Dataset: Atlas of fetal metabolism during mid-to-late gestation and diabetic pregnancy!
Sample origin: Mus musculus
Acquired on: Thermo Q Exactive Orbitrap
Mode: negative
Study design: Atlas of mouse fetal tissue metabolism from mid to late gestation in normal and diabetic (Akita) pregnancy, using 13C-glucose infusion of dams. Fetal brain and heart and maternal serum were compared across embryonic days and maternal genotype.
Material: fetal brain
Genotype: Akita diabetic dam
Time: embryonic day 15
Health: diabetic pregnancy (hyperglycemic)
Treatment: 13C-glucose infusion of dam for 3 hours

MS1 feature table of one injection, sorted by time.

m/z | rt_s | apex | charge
195.0322 | 746 | 3.5e4 | -
320.9151 | 746 | 3.4e4 | -
86.0225 | 746 | 3.1e4 | -
328.0466 | 746 | 2.1e4 | -
441.9683 | 746 | 2.0e4 | -
170.0810 | 746 | 1.5e4 | -
171.0763 | 746 | 1.4e4 | -
685.0951 | 749 | 2.2e5 | 1
137.5312 | 749 | 1.8e5 | -
172.0603 | 749 | 1.5e5 | -
183.0295 | 749 | 1.5e5 | -
80.0155 | 749 | 1.4e5 | -
284.0403 | 749 | 1.2e5 | -
984.1807 | 749 | 1.1e5 | 1
182.8952 | 749 | 1.0e5 | -
679.0820 | 749 | 1.0e5 | 1
196.0602 | 749 | 1.0e5 | -
423.0384 | 749 | 9.2e4 | -
173.0078 | 749 | 8.1e4 | -
71.2378 | 749 | 7.5e4 | -
150.5208 | 749 | 6.9e4 | -
490.1242 | 749 | 6.6e4 | -
398.0381 | 749 | 5.5e4 | -
185.0275 | 749 | 5.4e4 | -
73.6803 | 749 | 4.1e4 | -
362.0297 | 749 | 3.5e4 | -
184.9518 | 749 | 3.3e4 | -
129.5155 | 749 | 3.1e4 | -
346.0577 | 749 | 3.1e4 | -
874.1982 | 749 | 2.8e4 | -
75.5128 | 749 | 2.7e4 | -
138.0329 | 749 | 2.5e4 | -
71.2368 | 749 | 2.3e4 | -
160.0238 | 749 | 1.8e4 | -
129.0372 | 749 | 1.8e4 | -
154.0496 | 749 | 1.8e4 | -
152.0704 | 749 | 1.8e4 | -
478.0042 | 749 | 1.8e4 | -
104.9987 | 749 | 1.6e4 | -
126.0546 | 749 | 1.5e4 | -
127.0499 | 749 | 1.4e4 | -
158.0809 | 749 | 1.4e4 | -
141.0906 | 749 | 1.3e4 | -
320.1291 | 752 | 1.5e5 | -
320.0867 | 752 | 1.3e5 | -
319.9033 | 752 | 9.5e4 | -
302.0689 | 752 | 8.4e4 | -
380.0279 | 752 | 7.2e4 | -
302.0653 | 752 | 6.8e4 | -
301.9139 | 752 | 5.4e4 | -
665.0886 | 752 | 5.1e4 | -
182.9964 | 752 | 4.0e4 | -
761.0895 | 752 | 4.0e4 | -
213.0632 | 752 | 3.2e4 | -
107.5206 | 752 | 3.1e4 | -
687.0710 | 752 | 3.0e4 | -
417.9918 | 752 | 2.9e4 | -
362.0176 | 752 | 2.8e4 | -
783.0693 | 752 | 2.5e4 | -
220.1461 | 752 | 2.3e4 | -
316.8893 | 752 | 2.2e4 | -
302.0739 | 752 | 2.2e4 | -
441.9826 | 752 | 2.0e4 | -
172.0238 | 752 | 1.9e4 | -
152.0341 | 752 | 1.8e4 | -
237.0908 | 752 | 1.6e4 | -
122.0233 | 752 | 1.5e4 | -
184.9256 | 752 | 1.4e4 | -
502.0118 | 755 | 1.7e5 | 1
182.8981 | 755 | 1.5e5 | -
440.0200 | 755 | 1.4e5 | -
320.1183 | 755 | 1.3e5 | -
182.9354 | 755 | 1.2e5 | -
320.2069 | 755 | 1.1e5 | -
182.9872 | 755 | 1.1e5 | -
531.1486 | 755 | 9.5e4 | 1
701.0642 | 755 | 6.5e4 | -
320.0252 | 755 | 4.6e4 | -
501.0158 | 755 | 4.5e4 | -
184.9319 | 755 | 4.2e4 | -
446.0170 | 755 | 3.7e4 | -
579.9892 | 755 | 2.6e4 | -
88.0026 | 755 | 1.8e4 | -
157.0605 | 755 | 1.8e4 | -
745.0267 | 755 | 1.7e4 | -
190.9490 | 755 | 1.6e4 | -
137.0342 | 755 | 1.3e4 | -
707.0768 | 759 | 7.2e4 | 1
358.0082 | 759 | 7.0e4 | -
306.1662 | 759 | 6.0e4 | -
342.0319 | 759 | 5.9e4 | 1
440.0069 | 759 | 5.4e4 | -
553.1314 | 759 | 4.7e4 | -
380.0000 | 759 | 3.8e4 | -
723.0462 | 759 | 3.5e4 | -
523.9936 | 759 | 2.9e4 | -
461.9879 | 759 | 2.8e4 | -
244.1657 | 759 | 2.7e4 | -
729.0568 | 759 | 2.6e4 | -
535.9943 | 759 | 2.6e4 | -
354.0223 | 759 | 2.1e4 | -
99.0067 | 759 | 1.8e4 | -
301.0649 | 759 | 1.3e4 | -
386.0071 | 762 | 8.0e4 | -
364.0134 | 762 | 3.5e4 | -
557.9760 | 762 | 2.4e4 | -
86.0233 | 762 | 2.0e4 | -
138.9862 | 762 | 1.8e4 | -
379.9891 | 762 | 1.8e4 | -
182.9553 | 765 | 1.2e5 | -
196.9020 | 765 | 5.4e4 | -
273.8826 | 765 | 5.1e4 | -
184.9887 | 765 | 4.2e4 | -
285.0372 | 765 | 2.5e4 | -
291.0547 | 765 | 1.9e4 | -
407.9892 | 765 | 1.7e4 | -
195.9047 | 769 | 2.2e5 | 1
192.9104 | 769 | 6.6e4 | -
516.1549 | 769 | 4.3e4 | -
112.9359 | 769 | 4.0e4 | -
336.8976 | 769 | 3.7e4 | -
290.8932 | 769 | 3.4e4 | -
494.1728 | 769 | 3.3e4 | -
350.8596 | 769 | 3.3e4 | -
274.8803 | 769 | 2.5e4 | -
175.0236 | 769 | 2.2e4 | -
178.9021 | 769 | 1.8e4 | -
182.9250 | 769 | 1.8e4 | -
115.9193 | 769 | 1.5e4 | -
319.0626 | 772 | 1.4e5 | -
233.1022 | 772 | 1.9e4 | -
241.0854 | 772 | 1.5e4 | -
182.9361 | 775 | 1.4e5 | -
341.1908 | 775 | 4.4e4 | -
184.9326 | 775 | 4.4e4 | -
182.9801 | 775 | 3.3e4 | -
173.0948 | 775 | 2.3e4 | -
131.0812 | 778 | 2.4e5 | 1
94.9916 | 778 | 1.8e5 | -
369.1969 | 778 | 1.4e5 | 1
347.2152 | 778 | 7.6e4 | -
271.0808 | 778 | 6.7e4 | -
178.0586 | 778 | 6.1e4 | -
384.1914 | 778 | 5.5e4 | -
211.0591 | 778 | 4.0e4 | -
362.1470 | 778 | 3.2e4 | -
343.0626 | 778 | 3.2e4 | -
173.1109 | 778 | 2.8e4 | -
173.0436 | 778 | 2.5e4 | -
156.0766 | 778 | 2.4e4 | -
173.1094 | 778 | 2.2e4 | -
173.1647 | 778 | 1.9e4 | -
155.9456 | 778 | 1.8e4 | -
295.0417 | 778 | 1.7e4 | -
445.1918 | 778 | 1.6e4 | -
485.0247 | 778 | 1.6e4 | -
317.0236 | 778 | 1.6e4 | -
521.3256 | 778 | 1.6e4 | -
337.0264 | 778 | 1.6e4 | -
407.0478 | 778 | 1.5e4 | -
373.0651 | 778 | 1.4e4 | -
173.9563 | 782 | 1.6e5 | 1
235.0780 | 782 | 1.2e5 | -
174.9536 | 782 | 1.0e5 | -
301.0500 | 782 | 8.0e4 | -
279.0681 | 782 | 7.8e4 | -
293.0626 | 782 | 7.5e4 | -
257.0861 | 782 | 6.6e4 | -
229.0610 | 782 | 5.4e4 | -
174.1006 | 782 | 4.6e4 | -
391.1789 | 782 | 4.3e4 | -
154.0608 | 782 | 4.1e4 | -
213.0833 | 782 | 3.8e4 | -
295.0328 | 782 | 3.7e4 | -
315.0443 | 782 | 3.4e4 | -
253.0757 | 782 | 3.0e4 | -
335.0254 | 782 | 2.2e4 | -
170.1002 | 782 | 1.9e4 | -
341.0424 | 782 | 1.7e4 | -
319.0480 | 782 | 1.7e4 | -
475.1614 | 782 | 1.6e4 | -
251.0521 | 782 | 1.5e4 | -
173.0782 | 785 | 2.9e4 | -
173.0956 | 785 | 2.5e4 | -
173.1265 | 785 | 2.3e4 | -
251.0935 | 785 | 1.8e4 | -
172.9321 | 785 | 1.3e4 | -
154.9460 | 788 | 1.9e5 | -
182.9342 | 788 | 1.0e5 | -
184.9306 | 788 | 3.3e4 | -
317.8732 | 788 | 2.0e4 | -
153.0656 | 792 | 1.4e4 | -
220.9353 | 795 | 3.8e4 | -
136.9608 | 798 | 2.5e4 | -
276.9315 | 802 | 4.8e4 | -
185.0283 | 802 | 3.6e4 | -
308.0569 | 802 | 2.6e4 | -
95.0037 | 802 | 2.1e4 | -
152.9257 | 802 | 1.6e4 | -
449.1038 | 805 | 1.9e5 | 1
224.0480 | 805 | 4.0e4 | -
471.0857 | 805 | 3.6e4 | -
320.8953 | 805 | 2.7e4 | -
214.9386 | 805 | 1.4e4 | -
182.9908 | 809 | 1.3e5 | -
182.8957 | 809 | 9.1e4 | -
118.9501 | 809 | 4.4e4 | -
232.9239 | 812 | 1.9e5 | -
209.1008 | 812 | 6.9e4 | -
194.9390 | 812 | 3.3e4 | -
182.9814 | 812 | 3.1e4 | -
249.0939 | 812 | 2.4e4 | -
286.0125 | 812 | 1.6e4 | -
293.0838 | 812 | 1.4e4 | -
219.9390 | 812 | 1.4e4 | -
158.9427 | 815 | 5.6e4 | -
233.9234 | 815 | 2.6e4 | -
234.9205 | 815 | 1.7e4 | -
297.9165 | 815 | 1.5e4 | -
315.0654 | 815 | 1.4e4 | -
298.9128 | 819 | 5.6e4 | -
192.9183 | 819 | 1.9e4 | -
358.8794 | 819 | 1.9e4 | -
182.9871 | 822 | 8.5e4 | -
196.9276 | 822 | 2.2e4 | -
236.9207 | 822 | 1.4e4 | -
156.9537 | 825 | 1.7e4 | -
292.8908 | 825 | 1.6e4 | -
174.9459 | 829 | 5.1e4 | -
411.0888 | 829 | 3.9e4 | -
310.9014 | 829 | 3.4e4 | -
197.9566 | 829 | 1.7e4 | -
268.0706 | 829 | 1.6e4 | -
297.1523 | 829 | 1.6e4 | -
240.8952 | 829 | 1.5e4 | -
380.8311 | 829 | 1.3e4 | -
260.8731 | 833 | 1.8e5 | -
170.9957 | 833 | 1.3e5 | -
118.9408 | 833 | 1.1e5 | -
282.8550 | 833 | 5.4e4 | -
182.9786 | 833 | 4.3e4 | -
378.8424 | 833 | 3.0e4 | -
358.8370 | 833 | 2.8e4 | -
322.8475 | 833 | 2.0e4 | -
358.8495 | 833 | 1.9e4 | -
388.8187 | 833 | 1.5e4 | -
471.9602 | 833 | 1.4e4 | -
484.8784 | 836 | 2.2e4 | -
280.8598 | 836 | 1.5e4 | -
276.8468 | 836 | 1.4e4 | -
250.0360 | 840 | 6.7e4 | -
208.9338 | 840 | 2.8e4 | -
325.1835 | 840 | 2.4e4 | -
182.9890 | 843 | 1.2e5 | -
182.8963 | 843 | 1.1e5 | -
184.9866 | 843 | 4.0e4 | -
252.9236 | 847 | 1.6e4 | -
94.9822 | 847 | 1.4e4 | -
94.9702 | 847 | 1.4e4 | -
158.9241 | 853 | 1.6e5 | -
178.9140 | 853 | 2.2e4 | -
384.8029 | 853 | 1.8e4 | -
320.8617 | 853 | 1.7e4 | -
340.8390 | 857 | 1.4e5 | -
362.8213 | 857 | 4.3e4 | -
139.0057 | 857 | 2.2e4 | -
416.8323 | 857 | 1.7e4 | -
183.0309 | 860 | 7.3e4 | -
182.9964 | 864 | 4.2e4 | -
388.8910 | 864 | 2.1e4 | -
280.9036 | 864 | 1.7e4 | -
182.9819 | 868 | 2.0e4 | -
105.9345 | 878 | 2.6e4 | -
398.8233 | 886 | 8.5e4 | -
182.9306 | 886 | 5.5e4 | -
182.9990 | 886 | 2.9e4 | -
209.8921 | 886 | 2.0e4 | -
198.9077 | 886 | 1.9e4 | -
182.9554 | 889 | 1.1e5 | -
182.9379 | 889 | 1.0e5 | -
420.8053 | 889 | 2.0e4 | -
206.0457 | 900 | 7.7e4 | -
182.9908 | 903 | 1.1e5 | -
184.9886 | 903 | 3.8e4 | -
261.1491 | 903 | 1.9e4 | -
136.9482 | 903 | 1.6e4 | -
182.8980 | 907 | 1.5e5 | -
430.8723 | 907 | 1.8e4 | -
140.9642 | 910 | 8.0e4 | -
94.9546 | 910 | 2.5e4 | -
94.9688 | 910 | 2.0e4 | -
176.9410 | 914 | 2.4e4 | -
183.0265 | 917 | 8.8e4 | -
172.9161 | 917 | 1.6e4 | -
234.9317 | 921 | 1.7e4 | -
182.9352 | 924 | 1.2e5 | -
182.9809 | 924 | 2.7e4 | -
94.9823 | 924 | 1.4e4 | -
406.9014 | 928 | 1.8e5 | -
182.9881 | 928 | 1.2e5 | -
182.9551 | 931 | 1.2e5 | -
184.9866 | 931 | 4.1e4 | -
78.9576 | 931 | 3.0e4 | -
182.9844 | 931 | 1.7e4 | -
94.9760 | 931 | 1.4e4 | -
182.8943 | 934 | 3.0e4 | -
184.9363 | 934 | 1.6e4 | -
182.9283 | 938 | 3.1e4 | -
184.8950 | 941 | 3.4e4 | -
407.9008 | 945 | 3.9e4 | -
78.9576 | 945 | 2.6e4 | -
408.9001 | 945 | 1.8e4 | -
198.9484 | 945 | 1.7e4 | -
183.0297 | 952 | 1.4e5 | -
185.0277 | 952 | 4.6e4 | -
182.9959 | 952 | 4.0e4 | -
95.0039 | 952 | 2.4e4 | -
330.8589 | 952 | 1.3e4 | -
184.9315 | 955 | 3.5e4 | -
330.9212 | 955 | 2.5e4 | -
235.9528 | 959 | 1.1e5 | -
313.9302 | 959 | 3.0e4 | -
94.9823 | 962 | 1.3e4 | -
392.8625 | 969 | 5.9e4 | -
184.9517 | 969 | 3.6e4 | -
150.9368 | 969 | 1.4e4 | -
498.8259 | 973 | 1.6e4 | -
370.8925 | 973 | 1.5e4 | -
148.9606 | 973 | 1.5e4 | -
183.0266 | 979 | 8.7e4 | -
182.9293 | 979 | 5.4e4 | -
158.9747 | 979 | 1.6e4 | -
133.0169 | 979 | 1.5e4 | -
316.0440 | 979 | 1.4e4 | -
526.8465 | 983 | 1.5e4 | -
154.9584 | 987 | 6.1e4 | -
232.9361 | 987 | 1.5e4 | -
183.0300 | 990 | 1.1e5 | -
182.9762 | 990 | 3.8e4 | -
185.0282 | 990 | 3.6e4 | -
95.0036 | 990 | 1.9e4 | -
370.8518 | 990 | 1.6e4 | -
292.9156 | 993 | 1.9e4 | -
212.9495 | 993 | 1.5e4 | -
173.9689 | 993 | 1.4e4 | -
492.8602 | 993 | 1.4e4 | -
123.9451 | 997 | 3.3e4 | -
251.9465 | 997 | 2.8e4 | -
252.9435 | 997 | 2.5e4 | -
348.8604 | 997 | 1.4e4 | -
414.8442 | 1000 | 4.7e4 | -
182.9298 | 1000 | 4.6e4 | -
232.9488 | 1000 | 1.9e4 | -
254.9184 | 1004 | 1.9e5 | -
314.8852 | 1004 | 1.3e5 | -
156.9418 | 1004 | 1.3e5 | -
182.9870 | 1004 | 8.6e4 | -
154.9709 | 1004 | 2.8e4 | -
315.8847 | 1004 | 2.5e4 | -
182.9986 | 1004 | 2.4e4 | -
143.9142 | 1004 | 2.0e4 | -
255.9180 | 1004 | 1.9e4 | -
372.9139 | 1004 | 1.7e4 | -
394.8588 | 1004 | 1.5e4 | -
354.9031 | 1004 | 1.5e4 | -
276.9257 | 1004 | 1.5e4 | -
74.9924 | 1010 | 4.4e4 | -
134.9596 | 1014 | 4.0e4 | -
182.9901 | 1017 | 1.2e5 | -
94.9698 | 1017 | 1.6e4 | -
270.8925 | 1017 | 1.5e4 | -
182.8965 | 1021 | 1.3e5 | -
182.9383 | 1021 | 7.6e4 | -
372.8753 | 1021 | 1.9e4 | -
184.9371 | 1021 | 1.4e4 | -
156.9070 | 1024 | 5.3e4 | -
184.9341 | 1024 | 3.9e4 | -
276.9007 | 1024 | 2.6e4 | -
316.8816 | 1024 | 1.5e4 | -
354.8777 | 1027 | 8.8e4 | -
336.8672 | 1027 | 4.5e4 | -
95.0036 | 1027 | 2.1e4 | -
182.9830 | 1027 | 1.6e4 | -
388.8531 | 1027 | 1.6e4 | -
160.9086 | 1027 | 1.6e4 | -
184.9875 | 1031 | 4.1e4 | -
158.9075 | 1031 | 1.6e4 | -
436.8256 | 1035 | 1.9e4 | -
182.9422 | 1035 | 1.7e4 | -
182.9355 | 1038 | 1.2e5 | -
184.9314 | 1038 | 3.8e4 | -
94.9689 | 1038 | 2.0e4 | -
256.9152 | 1038 | 1.3e4 | -
182.9875 | 1041 | 9.0e4 | -
118.0076 | 1041 | 1.7e4 | -
320.8901 | 1048 | 1.9e4 | -
194.9513 | 1052 | 1.2e5 | -
180.9570 | 1052 | 6.5e4 | -
224.9148 | 1052 | 4.2e4 | -
520.8082 | 1052 | 2.4e4 | -
